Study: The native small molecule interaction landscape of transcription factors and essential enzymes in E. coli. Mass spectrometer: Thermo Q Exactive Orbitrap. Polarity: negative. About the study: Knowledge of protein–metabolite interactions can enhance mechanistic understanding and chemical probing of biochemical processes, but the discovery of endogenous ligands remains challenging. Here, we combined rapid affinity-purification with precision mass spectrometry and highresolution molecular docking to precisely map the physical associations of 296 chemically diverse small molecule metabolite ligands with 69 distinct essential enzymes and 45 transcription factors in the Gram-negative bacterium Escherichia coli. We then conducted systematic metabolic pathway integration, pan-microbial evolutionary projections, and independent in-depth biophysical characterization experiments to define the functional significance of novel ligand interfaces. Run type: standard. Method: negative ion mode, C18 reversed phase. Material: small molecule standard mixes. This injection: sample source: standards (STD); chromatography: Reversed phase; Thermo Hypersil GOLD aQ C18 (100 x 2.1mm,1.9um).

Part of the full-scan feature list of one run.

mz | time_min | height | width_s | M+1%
456.944 | 1.72 | 1.1e4 | 6 | -
366.942 | 1.72 | 1.1e4 | 6 | -
396.934 | 1.72 | 1.0e4 | 4 | -
538.900 | 1.72 | 1.0e4 | 7 | -
339.006 | 1.72 | 9.1e3 | 6 | -
289.984 | 1.72 | 8.7e3 | 4 | -
169.833 | 1.72 | 8.4e3 | 66 | -
408.959 | 1.72 | 8.1e3 | 6 | -
329.055 | 1.72 | 7.9e3 | 4 | -
318.946 | 1.72 | 7.7e3 | 6 | -
316.959 | 1.72 | 7.7e3 | 6 | -
309.886 | 1.72 | 7.3e3 | 7 | -
273.979 | 1.72 | 7.3e3 | 4 | -
296.951 | 1.72 | 6.8e3 | 37 | -
378.994 | 1.72 | 6.8e3 | 4 | -
428.942 | 1.72 | 6.6e3 | 4 | -
522.937 | 1.72 | 6.5e3 | 6 | -
470.942 | 1.72 | 6.2e3 | 4 | -
208.934 | 1.72 | 5.9e3 | 50 | -
179.014 | 1.72 | 5.8e3 | 38 | -
247.118 | 1.72 | 5.8e3 | 24 | -
290.981 | 1.73 | 4.4e4 | 7 | -
161.841 | 1.73 | 2.4e4 | 92 | -
470.921 | 1.73 | 1.8e4 | 7 | -
508.924 | 1.73 | 1.7e4 | 8 | -
213.879 | 1.73 | 1.5e4 | 107 | -
368.938 | 1.73 | 1.5e4 | 8 | -
584.906 | 1.73 | 1.1e4 | 6 | -
534.924 | 1.73 | 9.7e3 | 8 | -
616.878 | 1.73 | 9.0e3 | 6 | -
243.087 | 1.73 | 8.3e3 | 92 | -
343.961 | 1.73 | 8.2e3 | 4 | -
273.098 | 1.73 | 7.8e3 | 97 | -
763.288 | 1.73 | 7.6e3 | 9 | -
472.921 | 1.73 | 7.4e3 | 6 | -
239.034 | 1.73 | 6.7e3 | 12 | -
412.972 | 1.73 | 6.0e3 | 6 | -
370.935 | 1.73 | 5.4e3 | 7 | -
196.905 | 1.73 | 4.5e3 | 31 | -
282.975 | 1.75 | 7.4e3 | 6 | -
246.959 | 1.75 | 6.5e3 | 12 | -
269.049 | 1.75 | 6.0e3 | 8 | -
296.099 | 1.75 | 5.3e3 | 14 | -
164.998 | 1.79 | 5.3e3 | 12 | -
213.113 | 1.79 | 4.0e3 | 8 | -
236.991 | 1.81 | 1.4e4 | 43 | -
235.920 | 1.81 | 6.0e3 | 57 | -
272.899 | 1.81 | 5.7e3 | 17 | -
308.844 | 1.83 | 9.3e3 | 105 | -
404.840 | 1.83 | 8.4e3 | 46 | -
192.991 | 1.83 | 6.9e3 | 30 | -
164.983 | 1.83 | 5.8e3 | 9 | -
198.966 | 1.83 | 4.9e3 | 8 | -
167.070 | 1.83 | 4.4e3 | 21 | -
341.109 | 1.83 | 4.1e3 | 7 | -
373.573 | 1.85 | 7.1e3 | 22 | -
232.900 | 1.85 | 4.6e3 | 12 | -
181.837 | 1.86 | 1.2e4 | 103 | -
271.835 | 1.86 | 8.3e3 | 82 | -
360.840 | 1.86 | 7.5e3 | 37 | -
269.838 | 1.86 | 7.5e3 | 87 | -
317.877 | 1.86 | 5.4e3 | 14 | -
173.957 | 1.88 | 1.2e4 | 136 | -
374.846 | 1.88 | 6.0e3 | 11 | -
381.046 | 1.88 | 5.4e3 | 21 | -
288.979 | 1.88 | 4.9e3 | 13 | -
382.866 | 1.88 | 4.4e3 | 4 | -
252.878 | 1.90 | 6.8e3 | 18 | -
517.827 | 1.90 | 6.3e3 | 14 | -
214.948 | 1.90 | 5.9e3 | 19 | -
255.008 | 1.90 | 5.3e3 | 9 | -
399.057 | 1.92 | 1.6e4 | 43 | -
273.029 | 1.92 | 7.7e3 | 42 | -
384.864 | 1.92 | 6.6e3 | 31 | -
298.862 | 1.92 | 5.2e3 | 19 | -
548.798 | 1.94 | 8.0e3 | 18 | -
297.080 | 1.94 | 5.7e3 | 10 | -
258.134 | 1.94 | 4.5e3 | 12 | -
190.858 | 1.94 | 4.4e3 | 19 | -
225.965 | 1.94 | 4.1e3 | 7 | -
332.845 | 1.96 | 8.3e3 | 52 | -
476.860 | 1.96 | 5.8e3 | 18 | -
394.891 | 1.96 | 5.4e3 | 16 | -
191.082 | 1.98 | 3.8e4 | 4 | -
212.137 | 1.98 | 5.5e3 | 59 | -
405.839 | 1.98 | 5.0e3 | 17 | -
312.883 | 1.99 | 6.4e3 | 42 | -
450.844 | 1.99 | 5.5e3 | 6 | -
454.856 | 1.99 | 4.5e3 | 16 | -
334.925 | 1.99 | 4.1e3 | 7 | -
381.046 | 2.01 | 5.7e3 | 12 | -
324.939 | 2.01 | 5.1e3 | 6 | -
319.889 | 2.01 | 4.1e3 | 9 | -
160.938 | 2.01 | 3.8e3 | 6 | -
474.850 | 2.03 | 8.5e3 | 38 | -
310.858 | 2.03 | 6.3e3 | 19 | -
420.892 | 2.03 | 4.4e3 | 7 | -
286.921 | 2.03 | 4.3e3 | 10 | -
261.942 | 2.05 | 5.4e3 | 6 | -
200.949 | 2.05 | 5.3e3 | 6 | -
446.942 | 2.10 | 9.1e3 | 4 | -
158.940 | 2.10 | 5.0e3 | 8 | -
283.050 | 2.12 | 6.1e4 | 6 | -
213.025 | 2.12 | 5.4e4 | 7 | -
330.966 | 2.12 | 5.2e4 | 7 | -
201.007 | 2.12 | 4.7e4 | 7 | -
332.962 | 2.12 | 4.4e4 | 7 | -
218.974 | 2.12 | 4.4e4 | 7 | -
342.983 | 2.12 | 3.2e4 | 7 | -
278.985 | 2.12 | 2.9e4 | 7 | -
392.966 | 2.12 | 2.6e4 | 7 | -
348.932 | 2.12 | 2.5e4 | 7 | -
408.943 | 2.12 | 2.5e4 | 8 | -
243.033 | 2.12 | 2.4e4 | 103 | -
263.008 | 2.12 | 2.3e4 | 7 | -
413.008 | 2.12 | 2.1e4 | 4 | -
215.023 | 2.12 | 1.9e4 | 7 | -
220.971 | 2.12 | 1.6e4 | 7 | -
488.919 | 2.12 | 1.5e4 | 7 | -
316.984 | 2.12 | 1.5e4 | 7 | -
492.896 | 2.12 | 1.4e4 | 7 | -
232.996 | 2.12 | 1.3e4 | 6 | -
314.989 | 2.12 | 1.2e4 | 4 | -
304.967 | 2.12 | 1.2e4 | 6 | -
172.097 | 2.12 | 1.1e4 | 59 | -
538.901 | 2.12 | 1.1e4 | 6 | -
971.811 | 2.12 | 1.1e4 | 6 | -
320.937 | 2.12 | 9.6e3 | 6 | -
302.971 | 2.12 | 9.6e3 | 6 | -
298.943 | 2.12 | 9.6e3 | 83 | -
440.915 | 2.12 | 9.5e3 | 6 | -
169.050 | 2.12 | 9.3e3 | 4 | -
472.941 | 2.12 | 9.0e3 | 6 | -
570.873 | 2.12 | 8.6e3 | 6 | -
374.933 | 2.12 | 7.7e3 | 6 | -
350.929 | 2.12 | 6.6e3 | 7 | -
216.095 | 2.12 | 6.0e3 | 36 | -
478.806 | 2.12 | 5.9e3 | 22 | -
167.033 | 2.12 | 5.6e3 | 12 | -
462.920 | 2.14 | 1.7e4 | 7 | -
378.911 | 2.14 | 8.9e3 | 14 | -
238.000 | 2.14 | 7.2e3 | 32 | -
380.948 | 2.14 | 6.3e3 | 6 | -
206.082 | 2.14 | 4.5e3 | 21 | -
444.792 | 2.16 | 6.0e3 | 23 | -
155.946 | 2.16 | 5.0e3 | 6 | -
302.892 | 2.18 | 1.1e4 | 62 | -
270.874 | 2.20 | 8.2e3 | 68 | -
212.900 | 2.22 | 7.9e3 | 107 | -
400.841 | 2.22 | 6.6e3 | 22 | -
380.878 | 2.23 | 3.1e4 | 69 | -
234.942 | 2.23 | 1.2e4 | 88 | -
228.931 | 2.23 | 6.4e3 | 29 | -
325.863 | 2.25 | 6.7e3 | 10 | -
166.014 | 2.25 | 5.7e3 | 9 | -
426.847 | 2.25 | 5.5e3 | 9 | -
160.069 | 2.25 | 5.4e3 | 71 | -
395.062 | 2.25 | 5.2e3 | 11 | -
538.830 | 2.27 | 9.1e3 | 42 | -
392.851 | 2.27 | 6.6e3 | 31 | -
501.849 | 2.27 | 6.5e3 | 12 | -
520.856 | 2.27 | 6.0e3 | 9 | -
178.902 | 2.27 | 5.9e3 | 58 | -
510.853 | 2.27 | 5.9e3 | 10 | -
172.022 | 2.27 | 4.6e3 | 11 | -
413.073 | 2.29 | 1.7e4 | 46 | -
286.854 | 2.29 | 5.4e3 | 14 | -
352.857 | 2.31 | 9.9e3 | 58 | -
474.826 | 2.31 | 6.5e3 | 21 | -
297.244 | 2.31 | 6.1e3 | 42 | -
438.863 | 2.31 | 5.8e3 | 16 | -
170.067 | 2.31 | 5.8e3 | 8 | -
170.870 | 2.31 | 4.7e3 | 6 | -
323.885 | 2.33 | 7.3e3 | 26 | -
223.061 | 2.33 | 6.9e3 | 7 | -
252.878 | 2.33 | 6.6e3 | 18 | -
652.759 | 2.33 | 6.4e3 | 29 | -
530.786 | 2.33 | 6.2e3 | 13 | -
325.129 | 2.33 | 5.9e3 | 10 | -
442.825 | 2.33 | 5.5e3 | 8 | -
295.013 | 2.33 | 5.0e3 | 19 | -
269.249 | 2.33 | 4.8e3 | 7 | -
248.877 | 2.35 | 1.8e4 | 165 | -
372.888 | 2.35 | 8.1e3 | 70 | -
636.782 | 2.35 | 5.8e3 | 17 | -
341.109 | 2.35 | 5.6e3 | 4 | -
440.844 | 2.36 | 2.2e4 | 78 | -
454.821 | 2.36 | 1.7e4 | 91 | -
472.853 | 2.36 | 1.3e4 | 68 | -
424.844 | 2.36 | 1.3e4 | 60 | -
456.820 | 2.36 | 1.1e4 | 67 | -
490.826 | 2.36 | 9.6e3 | 65 | -
311.096 | 2.36 | 9.4e3 | 7 | -
366.850 | 2.36 | 8.6e3 | 11 | -
366.897 | 2.36 | 7.1e3 | 56 | -
183.065 | 2.36 | 7.0e3 | 6 | -
372.869 | 2.36 | 6.8e3 | 26 | -
387.868 | 2.36 | 6.8e3 | 46 | -
516.803 | 2.36 | 5.9e3 | 14 | -
313.921 | 2.36 | 5.7e3 | 9 | -
